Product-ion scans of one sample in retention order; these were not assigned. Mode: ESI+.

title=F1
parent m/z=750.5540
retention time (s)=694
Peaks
• 88.1120 12
• 387.2818 3
• 715.5583 1
• 750.5557 100

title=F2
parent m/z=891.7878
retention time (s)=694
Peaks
• 618.5703 3
• 635.5542 21
• 809.6009 3
• 871.8169 5
• 891.7886 100

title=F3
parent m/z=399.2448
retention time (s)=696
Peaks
• 256.9664 33
• 299.1662 5
• 338.9696 100

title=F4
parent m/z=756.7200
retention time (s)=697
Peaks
• 161.1311 2
• 161.1426 3
• 175.1552 4
• 184.0729 18
• 215.1774 2
• 243.2100 2
• 368.1607 4
• 369.3516 100
• 383.3530 3
• 697.4783 4
• 756.7171 18

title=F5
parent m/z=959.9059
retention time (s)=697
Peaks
• 59.0646 8
• 513.2335 2
• 959.9025 100

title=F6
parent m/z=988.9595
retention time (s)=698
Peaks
• 88.1131 2
• 575.5019 20
• 577.5076 2
• 603.5328 71
• 605.5583 3
• 631.5641 3
• 659.5897 3
• 687.6255 30
• 689.6363 100
• 691.6546 46
• 715.6561 18
• 717.6680 2
• 985.7301 2

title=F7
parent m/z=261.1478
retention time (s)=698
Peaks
• 98.9757 100
• 99.9795 39
• 140.0011 28
• 141.0029 24
• 141.0468 25
• 158.9949 26
• 159.0371 27
• 159.9978 14
• 160.0379 12
• 177.0098 7
• 180.9805 7
• 219.0442 8
• 219.0818 8
• 220.0547 12

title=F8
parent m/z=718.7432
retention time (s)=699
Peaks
• 133.0965 6
• 184.0721 28
• 245.2239 8
• 263.2411 18
• 281.2485 7
• 369.3545 6
• 427.3660 6
• 603.5346 13
• 603.5544 7
• 629.2564 10
• 701.5076 31
• 701.5775 13
• 701.7122 87
• 718.7416 100

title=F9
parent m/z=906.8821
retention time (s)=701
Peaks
• 563.4937 3
• 577.5200 15
• 591.5395 3
• 593.5821 3
• 607.5995 100
• 619.6030 6
• 621.6133 5
• 633.6154 54
• 635.6206 2
• 647.6325 13
• 889.8520 15
• 906.8776 64

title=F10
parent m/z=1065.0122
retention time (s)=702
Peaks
• 507.4766 2
• 535.5065 100
• 551.5010 15
• 791.7433 42
• 1047.9841 20
• 1065.0083 95

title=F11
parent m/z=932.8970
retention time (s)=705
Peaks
• 575.4929 3
• 589.5168 5
• 603.5307 13
• 617.5833 2
• 631.5984 31
• 633.6159 18
• 635.6300 100
• 645.6146 17
• 647.6418 2
• 659.6288 9
• 915.8708 10
• 932.8962 82

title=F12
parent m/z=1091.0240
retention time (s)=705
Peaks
• 533.4880 3
• 535.5045 64
• 561.5215 34
• 563.5372 3
• 577.5173 13
• 791.7429 6
• 817.7591 29
• 1073.9998 16
• 1091.0227 100

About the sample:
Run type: pooled QC
Dataset: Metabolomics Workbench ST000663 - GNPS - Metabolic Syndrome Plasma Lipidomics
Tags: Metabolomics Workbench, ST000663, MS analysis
